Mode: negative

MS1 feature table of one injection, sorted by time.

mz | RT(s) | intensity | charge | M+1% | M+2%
176.853 | 950 | 1.3e1 | - | - | -
210.827 | 950 | 9.1e0 | - | - | -
113.925 | 951 | 3.6e1 | - | - | -
486.297 | 951 | 1.0e1 | - | - | -
118.929 | 951 | 2.4e1 | - | - | -
409.275 | 952 | 3.4e1 | - | - | -
310.753 | 952 | 1.2e1 | - | - | -
293.181 | 952 | 3.7e1 | - | - | -
272.785 | 952 | 2.4e1 | - | - | -
218.829 | 952 | 2.2e1 | - | - | -
297.785 | 952 | 1.0e1 | - | - | -
202.863 | 953 | 1.3e1 | - | - | -
805.622 | 953 | 2.1e1 | - | - | -
341.719 | 953 | 1.5e1 | - | - | -
236.822 | 953 | 1.3e1 | - | - | -
118.926 | 954 | 2.7e1 | - | - | -
183.859 | 954 | 1.1e1 | - | - | -
708.469 | 954 | 1.0e1 | - | - | -
406.271 | 954 | 3.8e1 | - | - | -
481.325 | 954 | 1.7e1 | - | - | -
913.574 | 954 | 1.6e1 | - | - | -
197.810 | 954 | 1.2e1 | - | - | -
210.822 | 955 | 1.6e1 | - | - | -
150.898 | 955 | 7.1e0 | - | - | -
713.184 | 956 | 2.6e1 | - | - | -
114.933 | 956 | 2.3e1 | - | - | -
306.752 | 957 | 1.1e1 | - | - | -
120.900 | 957 | 8.1e0 | - | - | -
234.821 | 957 | 3.0e1 | - | - | -
276.788 | 957 | 9.7e0 | - | - | -
293.184 | 958 | 3.3e1 | - | - | -
202.861 | 958 | 1.3e1 | - | - | -
407.272 | 959 | 1.6e1 | - | - | -
132.865 | 959 | 9.1e0 | - | - | -
203.850 | 959 | 8.1e0 | - | - | -
451.318 | 960 | 1.8e1 | - | - | -
201.859 | 960 | 3.8e1 | - | - | -
655.510 | 960 | 1.6e1 | - | - | -
599.386 | 960 | 1.1e1 | - | - | -
169.876 | 960 | 7.1e0 | - | - | -
272.791 | 961 | 2.1e1 | - | - | -
198.860 | 961 | 1.5e1 | - | - | -
197.858 | 961 | 1.4e1 | - | - | -
695.536 | 961 | 8.9e0 | - | - | -
805.621 | 961 | 3.1e1 | - | - | -
118.902 | 961 | 1.5e1 | - | - | -
118.929 | 962 | 1.6e1 | - | - | -
183.855 | 962 | 1.6e1 | - | - | -
132.921 | 962 | 1.3e1 | - | - | -
126.935 | 963 | 8.3e0 | - | - | -
160.844 | 963 | 1.6e1 | - | - | -
222.834 | 963 | 1.4e1 | - | - | -
287.776 | 963 | 1.1e1 | - | - | -
138.896 | 963 | 5.1e0 | - | - | -
263.164 | 965 | 2.4e1 | - | - | -
317.777 | 965 | 6.1e0 | - | - | -
201.862 | 966 | 3.5e1 | - | - | -
141.929 | 966 | 1.0e1 | - | - | -
184.864 | 966 | 3.1e1 | - | - | -
308.753 | 966 | 2.1e1 | - | - | -
714.178 | 966 | 1.5e1 | - | - | -
927.259 | 966 | 8.1e0 | - | - | -
264.170 | 967 | 9.1e0 | - | - | -
123.903 | 967 | 7.6e0 | - | - | -
210.823 | 967 | 7.1e0 | - | - | -
372.717 | 967 | 9.4e0 | - | - | -
294.190 | 967 | 6.1e0 | - | - | -
655.502 | 968 | 3.9e1 | - | - | -
926.229 | 968 | 1.9e1 | - | - | -
479.330 | 968 | 1.2e1 | - | - | -
374.709 | 968 | 7.5e0 | - | - | -
925.213 | 968 | 1.9e1 | - | - | -
341.727 | 968 | 1.3e1 | - | - | -
126.927 | 968 | 7.1e0 | - | - | -
136.895 | 969 | 4.0e1 | - | - | -
197.808 | 969 | 2.1e1 | - | - | -
144.925 | 969 | 3.4e1 | - | - | -
656.515 | 969 | 2.6e1 | - | - | -
299.780 | 969 | 1.3e1 | - | - | -
641.417 | 969 | 1.1e1 | - | - | -
120.902 | 969 | 1.1e1 | - | - | -
637.149 | 969 | 1.0e1 | - | - | -
183.863 | 969 | 9.0e0 | - | - | -
486.289 | 970 | 1.0e1 | - | - | -
218.831 | 971 | 2.5e1 | - | - | -
707.470 | 971 | 1.9e1 | - | - | -
137.893 | 971 | 4.4e0 | - | - | -
222.840 | 971 | 1.9e1 | - | - | -
482.334 | 971 | 1.8e1 | - | - | -
505.176 | 971 | 7.1e0 | - | - | -
782.446 | 971 | 6.1e0 | - | - | -
806.639 | 972 | 2.3e1 | - | - | -
713.505 | 972 | 1.1e1 | - | - | -
293.176 | 972 | 3.7e1 | - | - | -
467.318 | 972 | 2.8e1 | - | - | -
197.854 | 972 | 9.7e0 | - | - | -
335.761 | 972 | 6.1e0 | - | - | -
101.930 | 973 | 4.1e1 | - | - | -
184.865 | 973 | 2.2e1 | - | - | -
102.938 | 973 | 2.0e1 | - | - | -
597.440 | 973 | 5.1e0 | - | - | -
136.892 | 973 | 3.9e1 | - | - | -
160.845 | 973 | 2.2e1 | - | - | -
611.476 | 973 | 9.1e0 | - | - | -
714.558 | 974 | 1.8e1 | - | - | -
120.899 | 974 | 7.1e0 | - | - | -
406.275 | 975 | 3.1e1 | - | - | -
184.860 | 975 | 2.6e1 | - | - | -
806.625 | 975 | 2.0e1 | - | - | -
407.267 | 975 | 1.8e1 | - | - | -
383.704 | 975 | 1.2e1 | - | - | -
183.854 | 975 | 1.1e1 | - | - | -
468.326 | 975 | 9.1e0 | - | - | -
308.750 | 976 | 1.4e1 | - | - | -
272.792 | 976 | 1.2e1 | - | - | -
202.856 | 976 | 1.3e1 | - | - | -
959.596 | 976 | 1.0e1 | - | - | -
126.932 | 976 | 7.6e0 | - | - | -
186.859 | 976 | 6.1e0 | - | - | -
293.183 | 977 | 2.9e1 | - | - | -
208.821 | 977 | 1.1e1 | - | - | -
358.733 | 977 | 7.1e0 | - | - | -
691.534 | 978 | 1.7e1 | - | - | -
700.510 | 978 | 9.1e0 | - | - | -
637.145 | 978 | 9.1e0 | - | - | -
783.415 | 978 | 5.1e0 | - | - | -
118.901 | 979 | 1.8e1 | - | - | -
102.933 | 979 | 1.7e1 | - | - | -
125.929 | 979 | 3.6e1 | - | - | -
201.856 | 980 | 3.5e1 | - | - | -
162.843 | 980 | 2.0e1 | - | - | -
759.627 | 980 | 1.3e1 | - | - | -
146.932 | 980 | 8.1e0 | - | - | -
265.148 | 980 | 6.1e0 | - | - | -
144.921 | 980 | 2.5e1 | - | - | -
263.163 | 980 | 1.7e1 | - | - | -
135.894 | 980 | 1.1e1 | - | - | -
273.800 | 980 | 5.1e0 | - | - | -
406.270 | 981 | 3.2e1 | - | - | -
325.184 | 981 | 3.0e1 | - | - | -
667.511 | 981 | 2.3e1 | - | - | -
738.398 | 981 | 4.3e0 | - | - | -
184.862 | 981 | 2.6e1 | - | - | -
805.610 | 982 | 3.8e1 | - | - | -
597.406 | 982 | 1.3e1 | - | - | -
164.835 | 982 | 1.2e1 | - | - | -
145.924 | 982 | 1.0e1 | - | - | -
755.493 | 982 | 1.5e1 | - | - | -
178.847 | 982 | 1.0e1 | - | - | -
457.308 | 982 | 7.0e0 | - | - | -
233.150 | 982 | 6.1e0 | - | - | -
201.859 | 983 | 3.4e1 | - | - | -
114.931 | 983 | 2.0e1 | - | - | -
132.869 | 983 | 7.0e0 | - | - | -
264.167 | 983 | 6.1e0 | - | - | -
681.514 | 984 | 1.6e1 | - | - | -
277.149 | 984 | 7.7e0 | - | - | -
222.845 | 984 | 7.1e0 | - | - | -
714.189 | 985 | 1.3e1 | - | - | -
697.529 | 985 | 1.2e1 | - | - | -
707.473 | 985 | 1.4e1 | - | - | -
182.983 | 985 | 1.0e1 | - | - | -
293.181 | 986 | 3.7e1 | - | - | -
325.186 | 986 | 3.3e1 | - | - | -
184.865 | 986 | 2.4e1 | - | - | -
926.237 | 986 | 1.7e1 | - | - | -
136.890 | 987 | 3.5e1 | - | - | -
715.182 | 987 | 8.1e0 | - | - | -
162.839 | 988 | 2.3e1 | - | - | -
218.828 | 988 | 1.9e1 | - | - | -
614.475 | 988 | 8.1e0 | - | - | -
263.164 | 988 | 2.0e1 | - | - | -
575.449 | 988 | 1.4e1 | - | - | -
638.170 | 988 | 7.1e0 | - | - | -
160.842 | 989 | 2.2e1 | - | - | -
235.817 | 989 | 1.2e1 | - | - | -
197.808 | 990 | 3.0e1 | - | - | -
451.333 | 990 | 2.7e1 | - | - | -
691.536 | 990 | 2.1e1 | - | - | -
684.501 | 991 | 3.2e1 | - | - | -
926.211 | 991 | 1.3e1 | - | - | -
222.842 | 991 | 1.2e1 | - | - | -
575.419 | 991 | 8.7e0 | - | - | -
441.269 | 991 | 7.1e0 | - | - | -
241.798 | 991 | 6.2e0 | - | - | -
613.459 | 992 | 4.0e1 | - | - | -
902.669 | 992 | 2.5e1 | - | - | -
509.336 | 992 | 2.4e1 | - | - | -
102.933 | 992 | 1.7e1 | - | - | -
1001.253 | 992 | 1.1e1 | - | - | -
368.981 | 992 | 9.1e0 | - | - | -
574.441 | 993 | 1.5e1 | - | - | -
182.986 | 993 | 1.3e1 | - | - | -
670.457 | 993 | 8.1e0 | - | - | -
123.905 | 993 | 8.1e0 | - | - | -
692.554 | 993 | 1.0e1 | - | - | -
779.459 | 994 | 2.0e1 | - | - | -
135.898 | 994 | 1.7e1 | - | - | -
326.177 | 994 | 8.1e0 | - | - | -
162.842 | 994 | 2.0e1 | - | - | -
713.482 | 995 | 4.0e1 | - | - | -
481.333 | 995 | 2.0e1 | - | - | -
755.507 | 995 | 6.1e0 | - | - | -
807.630 | 995 | 2.4e1 | - | - | -
195.813 | 995 | 2.3e1 | - | - | -
132.870 | 995 | 1.2e1 | - | - | -
118.901 | 995 | 1.2e1 | - | - | -
199.804 | 996 | 1.0e1 | - | - | -
132.994 | 996 | 8.1e0 | - | - | -
120.900 | 996 | 6.1e0 | - | - | -
926.234 | 996 | 2.2e1 | - | - | -
697.483 | 996 | 1.8e1 | - | - | -
709.530 | 996 | 1.2e1 | - | - | -
293.178 | 997 | 3.3e1 | - | - | -
325.188 | 997 | 2.6e1 | - | - | -
902.685 | 997 | 2.0e1 | - | - | -
485.279 | 997 | 2.7e1 | - | - | -
263.167 | 998 | 2.0e1 | - | - | -
184.865 | 999 | 2.5e1 | - | - | -
505.334 | 999 | 5.1e0 | - | - | -
235.815 | 1000 | 7.1e0 | - | - | -
145.931 | 1000 | 6.1e0 | - | - | -
691.533 | 1000 | 2.2e1 | - | - | -
135.900 | 1000 | 1.8e1 | - | - | -
406.276 | 1001 | 2.8e1 | - | - | -
713.183 | 1001 | 2.7e1 | - | - | -
197.812 | 1001 | 1.7e1 | - | - | -
162.842 | 1001 | 1.0e1 | - | - | -
901.662 | 1001 | 3.4e1 | - | - | -
201.858 | 1001 | 2.8e1 | - | - | -
699.506 | 1001 | 1.7e1 | - | - | -
523.333 | 1001 | 1.4e1 | - | - | -
197.856 | 1001 | 9.1e0 | - | - | -
457.312 | 1002 | 7.1e0 | - | - | -
137.895 | 1002 | 5.1e0 | - | - | -
682.519 | 1002 | 1.5e1 | - | - | -
407.277 | 1002 | 1.3e1 | - | - | -
202.854 | 1002 | 1.3e1 | - | - | -
709.543 | 1002 | 1.1e1 | - | - | -
727.546 | 1002 | 7.8e0 | - | - | -
793.629 | 1002 | 6.1e0 | - | - | -
873.685 | 1002 | 4.1e0 | - | - | -
263.167 | 1003 | 2.1e1 | - | - | -
195.809 | 1003 | 1.4e1 | - | - | -
220.828 | 1003 | 1.3e1 | - | - | -
120.994 | 1003 | 7.1e0 | - | - | -
685.469 | 1004 | 1.0e1 | - | - | -
925.228 | 1004 | 2.8e1 | - | - | -
807.617 | 1004 | 2.4e1 | - | - | -
902.685 | 1004 | 1.7e1 | - | - | -
760.613 | 1005 | 1.3e1 | - | - | -
655.513 | 1005 | 1.1e1 | - | - | -
573.417 | 1005 | 1.5e1 | - | - | -
423.325 | 1006 | 2.6e1 | - | - | -
114.934 | 1006 | 1.4e1 | - | - | -
806.629 | 1006 | 3.6e1 | - | - | -
144.928 | 1007 | 3.1e1 | - | - | -
916.616 | 1007 | 3.1e1 | - | - | -
653.502 | 1007 | 1.2e1 | - | - | -
493.363 | 1007 | 8.1e0 | - | - | -
325.187 | 1007 | 2.7e1 | - | - | -
1003.273 | 1008 | 9.1e0 | - | - | -
113.926 | 1008 | 4.1e1 | - | - | -
683.503 | 1008 | 4.1e1 | - | - | -
670.466 | 1008 | 1.3e1 | - | - | -
919.702 | 1008 | 9.3e0 | - | - | -
637.127 | 1008 | 7.3e0 | - | - | -
681.523 | 1009 | 2.1e1 | - | - | -
714.184 | 1009 | 1.4e1 | - | - | -
926.241 | 1009 | 2.3e1 | - | - | -
118.898 | 1009 | 1.5e1 | - | - | -
691.522 | 1010 | 2.3e1 | - | - | -
125.931 | 1010 | 1.4e1 | - | - | -
264.163 | 1010 | 1.2e1 | - | - | -
692.543 | 1010 | 1.7e1 | - | - | -
197.809 | 1010 | 1.2e1 | - | - | -
501.131 | 1010 | 7.1e0 | - | - | -
479.336 | 1011 | 1.1e1 | - | - | -
696.501 | 1011 | 1.1e1 | - | - | -
283.267 | 1011 | 1.3e1 | - | - | -
807.630 | 1012 | 2.5e1 | - | - | -
639.485 | 1012 | 2.2e1 | - | - | -
714.476 | 1012 | 1.4e1 | - | - | -
120.899 | 1012 | 1.2e1 | - | - | -
685.512 | 1012 | 2.0e1 | - | - | -
132.924 | 1012 | 9.6e0 | - | - | -
137.898 | 1012 | 9.1e0 | - | - | -
557.354 | 1012 | 8.6e0 | - | - | -
517.120 | 1013 | 9.7e0 | - | - | -
796.596 | 1014 | 9.1e0 | - | - | -
700.517 | 1014 | 7.1e0 | - | - | -
638.150 | 1014 | 6.1e0 | - | - | -
713.179 | 1015 | 2.6e1 | - | - | -
577.446 | 1015 | 1.6e1 | - | - | -
523.335 | 1015 | 1.4e1 | - | - | -
693.512 | 1015 | 1.3e1 | - | - | -
202.851 | 1015 | 1.0e1 | - | - | -
467.328 | 1016 | 3.0e1 | - | - | -
113.925 | 1016 | 4.1e1 | - | - | -
685.481 | 1016 | 1.6e1 | - | - | -
114.936 | 1017 | 1.3e1 | - | - | -
829.626 | 1017 | 5.2e0 | - | - | -
572.431 | 1017 | 2.5e1 | - | - | -
482.322 | 1017 | 1.6e1 | - | - | -
178.842 | 1017 | 1.0e1 | - | - | -
459.295 | 1017 | 7.1e0 | - | - | -
123.901 | 1018 | 6.1e0 | - | - | -
916.689 | 1018 | 5.1e0 | - | - | -
485.284 | 1018 | 3.0e1 | - | - | -
711.500 | 1018 | 1.5e1 | - | - | -
114.932 | 1018 | 9.4e0 | - | - | -
121.030 | 1018 | 8.1e0 | - | - | -
752.618 | 1018 | 7.1e0 | - | - | -
807.636 | 1019 | 2.8e1 | - | - | -
407.273 | 1019 | 1.3e1 | - | - | -
682.540 | 1019 | 1.0e1 | - | - | -
817.531 | 1019 | 5.1e0 | - | - | -
695.549 | 1019 | 2.4e1 | - | - | -
145.920 | 1020 | 8.1e0 | - | - | -
759.602 | 1020 | 2.4e1 | - | - | -
486.286 | 1020 | 1.1e1 | - | - | -
725.488 | 1021 | 1.2e1 | - | - | -
572.420 | 1021 | 3.5e1 | - | - | -
201.857 | 1022 | 3.5e1 | - | - | -
236.815 | 1022 | 2.4e1 | - | - | -
691.529 | 1022 | 2.1e1 | 1 | 61 | -
715.197 | 1022 | 1.1e1 | - | - | -
184.863 | 1022 | 1.9e1 | - | - | -
162.841 | 1022 | 1.6e1 | - | - | -
178.847 | 1022 | 1.3e1 | - | - | -
118.898 | 1023 | 2.6e1 | - | - | -
667.499 | 1023 | 1.8e1 | - | - | -
713.186 | 1023 | 3.1e1 | - | - | -
197.805 | 1023 | 2.2e1 | - | - | -
132.900 | 1023 | 1.6e1 | - | - | -
120.896 | 1023 | 1.2e1 | - | - | -
197.855 | 1023 | 1.2e1 | - | - | -
160.841 | 1023 | 1.1e1 | - | - | -
499.362 | 1023 | 9.2e0 | - | - | -
637.154 | 1024 | 1.8e1 | - | - | -
407.264 | 1024 | 1.8e1 | - | - | -
150.891 | 1024 | 1.6e1 | - | - | -
132.870 | 1024 | 1.5e1 | - | - | -
577.455 | 1024 | 8.1e0 | - | - | -
807.615 | 1024 | 3.1e1 | - | - | -
325.185 | 1024 | 2.9e1 | - | - | -
198.861 | 1024 | 1.4e1 | - | - | -
645.529 | 1024 | 1.1e1 | - | - | -
368.972 | 1024 | 8.1e0 | - | - | -
712.526 | 1024 | 7.1e0 | - | - | -
764.573 | 1025 | 1.2e1 | - | - | -
789.219 | 1025 | 1.0e1 | - | - | -
123.905 | 1025 | 5.1e0 | - | - | -
236.822 | 1025 | 3.3e1 | - | - | -
162.838 | 1025 | 1.2e1 | - | - | -
160.845 | 1025 | 1.1e1 | - | - | -
1002.263 | 1025 | 9.1e0 | - | - | -
927.248 | 1025 | 8.1e0 | - | - | -
753.549 | 1026 | 1.4e1 | - | - | -
714.177 | 1026 | 1.4e1 | - | - | -
917.653 | 1026 | 7.1e0 | - | - | -
293.180 | 1027 | 1.9e1 | - | - | -
763.569 | 1027 | 1.6e1 | - | - | -
197.810 | 1027 | 1.5e1 | - | - | -
691.533 | 1027 | 1.8e1 | - | - | -
685.505 | 1027 | 1.2e1 | - | - | -
137.891 | 1028 | 1.9e1 | - | - | -
497.329 | 1028 | 9.5e0 | - | - | -
485.288 | 1028 | 3.5e1 | - | - | -
222.842 | 1028 | 2.0e1 | - | - | -
926.241 | 1028 | 1.9e1 | - | - | -
765.592 | 1028 | 1.9e1 | - | - | -
723.554 | 1028 | 9.1e0 | - | - | -
759.615 | 1029 | 3.9e1 | - | - | -
160.920 | 1029 | 8.1e0 | - | - | -
709.561 | 1029 | 1.8e1 | - | - | -
713.514 | 1029 | 1.5e1 | - | - | -
178.848 | 1029 | 7.1e0 | - | - | -
925.228 | 1030 | 3.3e1 | - | - | -
713.172 | 1030 | 3.0e1 | - | - | -
407.268 | 1030 | 1.8e1 | - | - | -
132.897 | 1030 | 2.3e1 | - | - | -
337.196 | 1030 | 1.0e1 | - | - | -
118.929 | 1031 | 2.0e1 | - | - | -
902.670 | 1031 | 1.3e1 | - | - | -
145.924 | 1031 | 1.0e1 | - | - | -
221.817 | 1031 | 5.1e0 | - | - | -
201.854 | 1032 | 2.8e1 | - | - | -
263.162 | 1032 | 2.5e1 | - | - | -
220.823 | 1032 | 2.5e1 | - | - | -
311.177 | 1033 | 8.1e0 | - | - | -
692.545 | 1033 | 2.1e1 | - | - | -
764.581 | 1033 | 1.0e1 | - | - | -
683.494 | 1034 | 3.4e1 | - | - | -
437.340 | 1034 | 3.4e1 | - | - | -
795.607 | 1034 | 1.4e1 | - | - | -
797.547 | 1034 | 1.8e1 | - | - | -
573.194 | 1034 | 9.1e0 | - | - | -
681.511 | 1035 | 2.3e1 | - | - | -
202.861 | 1035 | 1.3e1 | - | - | -
